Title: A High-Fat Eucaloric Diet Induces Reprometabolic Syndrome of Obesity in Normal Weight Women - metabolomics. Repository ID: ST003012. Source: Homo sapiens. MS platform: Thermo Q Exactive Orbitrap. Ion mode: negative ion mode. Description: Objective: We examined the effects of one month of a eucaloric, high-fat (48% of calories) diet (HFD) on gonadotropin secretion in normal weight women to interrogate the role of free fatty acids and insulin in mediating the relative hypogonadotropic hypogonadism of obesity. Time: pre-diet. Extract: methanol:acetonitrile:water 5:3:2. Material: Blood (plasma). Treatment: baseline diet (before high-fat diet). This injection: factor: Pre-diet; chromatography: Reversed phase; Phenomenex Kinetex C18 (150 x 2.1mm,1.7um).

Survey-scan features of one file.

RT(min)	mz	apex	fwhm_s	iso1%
0.55	395.967	1.2e5	2	-
0.55	727.979	1.1e5	3	-
0.55	382.486	1.1e5	2	-
0.55	116.003	1.1e5	3	-
0.55	124.990	1.1e5	3	-
0.55	190.038	9.9e4	2	-
0.55	245.043	9.2e4	2	-
0.55	408.987	9.1e4	1	-
0.55	488.493	8.8e4	2	-
0.55	110.916	6.4e4	2	-
0.55	692.005	6.3e4	2	-
0.56	300.005	3.8e5	3	-
0.56	250.976	3.7e5	2	-
0.56	328.485	3.1e5	2	-
0.56	111.019	3.0e5	7	-
0.56	329.483	2.9e5	2	-
0.56	355.985	2.8e5	2	-
0.56	299.986	2.6e5	2	-
0.56	330.482	2.4e5	2	-
0.56	149.011	1.5e5	4	-
0.56	485.979	1.3e5	2	-
0.56	417.946	1.1e5	2	-
0.56	115.014	1.0e5	6	-
0.56	164.046	7.8e4	5	-
0.56	421.481	7.3e4	2	-
0.56	158.862	5.8e4	2	-
0.57	246.982	2.8e5	3	-
0.57	290.993	2.6e5	3	-
0.57	164.835	2.4e5	2	-
0.57	375.985	1.7e5	5	-
0.57	327.486	1.6e5	2	-
0.57	149.044	1.6e5	4	-
0.57	357.981	1.2e5	2	-
0.57	461.992	1.2e5	1	-
0.57	411.984	1.1e5	2	-
0.57	182.056	5.4e4	4	-
0.57	342.988	3.9e5	4	-
0.57	129.018	3.1e5	6	-
0.57	432.976	2.2e5	3	-
0.57	409.986	2.0e5	2	-
0.57	305.977	2.0e5	2	-
0.57	415.948	1.7e5	3	-
0.57	434.972	1.2e5	3	-
0.57	201.802	1.2e5	3	-
0.57	252.974	1.2e5	2	-
0.57	726.973	1.2e5	3	-
0.57	208.934	1.1e5	2	-
0.57	192.889	1.1e5	3	-
0.57	190.892	9.9e4	3	-
0.57	517.990	9.7e4	2	-
0.57	152.001	9.5e4	4	-
0.57	189.040	9.1e4	2	-
0.57	489.491	9.0e4	2	-
0.57	357.994	8.6e4	3	-
0.57	224.007	8.1e4	2	-
0.57	139.025	8.0e4	3	-
0.57	176.858	5.7e4	2	-
0.57	201.051	5.6e4	2	-
0.58	154.927	3.9e5	4	-
0.58	128.891	3.8e5	2	-
0.58	154.868	3.6e5	3	-
0.58	195.050	3.2e5	3	-
0.58	157.862	3.0e5	4	-
0.58	91.002	2.7e5	3	-
0.58	156.865	2.3e5	4	-
0.58	286.026	2.3e5	3	-
0.58	160.061	2.1e5	3	-
0.58	165.040	1.9e5	3	-
0.58	182.031	1.9e5	2	-
0.58	180.859	1.6e5	3	-
0.58	156.924	1.4e5	3	-
0.58	167.996	1.4e5	3	-
0.58	366.986	9.0e4	2	-
0.58	177.859	9.0e4	3	-
0.58	728.980	7.6e4	3	-
0.58	198.934	7.1e4	2	-
0.58	158.938	6.2e4	3	-
0.58	173.842	6.0e4	2	-
0.58	130.050	2.1e5	3	-
0.58	176.836	1.9e5	2	-
0.58	151.873	1.5e5	4	-
0.58	181.000	1.2e5	2	-
0.58	200.931	1.1e5	2	-
0.58	322.002	8.1e4	1	-
0.58	255.233	6.4e4	2	-
0.58	343.926	6.0e4	3	-
0.58	379.024	5.9e4	2	-
0.58	461.007	4.6e4	3	-
0.58	112.003	4.3e4	2	-
0.59	166.012	3.8e5	1	-
0.59	206.032	2.4e5	1	-
0.59	112.998	2.2e5	2	-
0.59	124.014	2.1e5	1	-
0.59	688.997	2.1e5	4	67
0.59	203.103	1.9e5	2	-
0.59	199.010	1.8e5	1	-
0.59	163.839	1.6e5	4	-
0.59	463.954	1.5e5	3	-
0.59	165.837	1.4e5	2	-
0.59	125.000	1.4e5	2	-
